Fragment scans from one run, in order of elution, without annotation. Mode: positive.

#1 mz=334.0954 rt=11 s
(105.0327, 206) (106.0382, 34) (149.0589, 999)
(150.0620, 78) (215.0197, 52)

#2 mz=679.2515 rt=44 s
(337.1027, 551) (338.1054, 129) (339.1096, 31)
(365.1363, 999) (366.1395, 159) (367.1409, 34)

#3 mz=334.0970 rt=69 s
(105.0333, 258) (149.0599, 999) (150.0636, 65)
(215.0208, 112)

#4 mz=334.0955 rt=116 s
(105.0335, 374) (149.0595, 999) (150.0634, 140)
(179.0006, 58) (197.0097, 46) (215.0221, 109)

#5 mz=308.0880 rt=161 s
(96.0685, 195) (120.0445, 423) (123.0791, 618)
(124.0857, 999) (136.0392, 298) (148.0486, 573)
(184.0045, 414) (186.0303, 177) (204.0438, 571)
(241.1079, 477)

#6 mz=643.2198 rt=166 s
(279.0935, 31) (301.0731, 67) (337.0984, 35)
(365.0627, 29) (365.1352, 999) (366.1371, 181)
(602.0187, 107) (603.0294, 27) (613.1371, 25)

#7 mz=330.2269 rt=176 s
(105.0354, 183) (116.1067, 299) (149.0603, 999)
(150.0636, 94) (269.9195, 50)

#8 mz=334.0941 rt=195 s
(105.0340, 265) (106.0378, 45) (149.0593, 999)
(150.0601, 208) (160.9884, 48) (179.0011, 87)
(197.0088, 103) (215.0233, 105)

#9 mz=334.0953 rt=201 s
(105.0324, 345) (149.0591, 999) (150.0649, 75)
(179.0007, 56) (197.0277, 77) (215.0224, 71)
(267.0598, 46)

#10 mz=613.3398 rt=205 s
(337.1030, 164) (613.3397, 999)

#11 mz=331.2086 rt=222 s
(105.0331, 311) (149.0587, 999) (150.0647, 116)
(179.0031, 70) (215.0228, 108) (329.1942, 49)
(331.2113, 614)

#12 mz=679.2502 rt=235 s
(333.0654, 23) (337.1045, 490) (338.1076, 110)
(365.1359, 999) (366.1379, 186) (367.1410, 26)

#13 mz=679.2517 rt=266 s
(337.1032, 495) (338.1082, 95) (339.1091, 21)
(365.1363, 999) (366.1427, 195) (367.1438, 47)

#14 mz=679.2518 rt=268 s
(337.0457, 22) (337.1049, 518) (338.1086, 99)
(365.0573, 25) (365.1350, 999) (366.1404, 178)
(367.1414, 39)

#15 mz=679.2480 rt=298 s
(285.0652, 31) (337.1048, 473) (338.1068, 96)
(339.1048, 22) (365.0467, 23) (365.1354, 999)
(366.1392, 222) (367.1452, 59)

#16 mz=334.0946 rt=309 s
(105.0331, 265) (149.0591, 999) (150.0624, 119)
(178.9963, 53) (197.0198, 45) (215.0203, 104)

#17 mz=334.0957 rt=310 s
(105.0341, 463) (149.0584, 999) (150.0617, 111)
(197.0133, 125) (215.0249, 133)

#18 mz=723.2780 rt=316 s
(337.1039, 281) (409.1630, 999) (410.1671, 223)
(411.1719, 33)

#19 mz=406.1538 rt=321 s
(93.0686, 104) (105.0691, 999) (106.0735, 92)
(121.0641, 854) (129.0508, 144) (153.0306, 89)
(161.0104, 87) (175.0461, 139) (213.0620, 87)
(289.1064, 119)

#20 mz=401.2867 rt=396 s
(105.0372, 62) (115.9666, 45) (133.9690, 51)
(149.0604, 88) (197.0075, 47) (215.0255, 93)
(296.2971, 45) (399.0722, 47) (399.3116, 159)
(401.2898, 999)

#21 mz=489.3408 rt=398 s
(249.0395, 44) (401.1681, 71) (419.1764, 162)
(420.1804, 48) (489.3407, 999)

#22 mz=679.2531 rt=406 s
(337.1047, 505) (338.1074, 98) (365.1370, 999)
(366.1405, 254) (367.1409, 34)

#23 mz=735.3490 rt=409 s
(321.1454, 131) (322.1477, 36) (337.1075, 76)
(365.1375, 32) (419.1863, 51) (420.1835, 27)
(421.2335, 999) (422.2357, 149) (423.2390, 27)

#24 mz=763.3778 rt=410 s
(321.1401, 141) (365.1356, 141) (366.1415, 37)
(421.2340, 999) (422.2356, 273) (423.2328, 46)

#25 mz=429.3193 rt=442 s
(215.0263, 49) (407.0556, 56) (429.3203, 999)

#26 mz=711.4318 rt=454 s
(337.1077, 116) (338.1147, 49) (365.1364, 117)
(707.4929, 156) (708.4946, 460) (709.5029, 121)
(711.4325, 999)

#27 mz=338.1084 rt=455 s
(215.0202, 384) (338.1087, 999)

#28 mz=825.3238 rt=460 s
(337.1041, 118) (338.1082, 21) (511.2106, 999)
(512.2133, 339) (513.2153, 67)

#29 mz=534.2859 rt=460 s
(105.0697, 329) (119.0483, 113) (121.0611, 47)
(249.1153, 140) (531.3869, 999) (532.3926, 324)

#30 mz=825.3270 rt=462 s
(337.1032, 113) (338.1114, 25) (511.2109, 999)
(512.2144, 399) (513.2193, 82)

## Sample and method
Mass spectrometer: maXis
Run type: blank
Method: C18 RP-UPLC maXis Impact positive mode
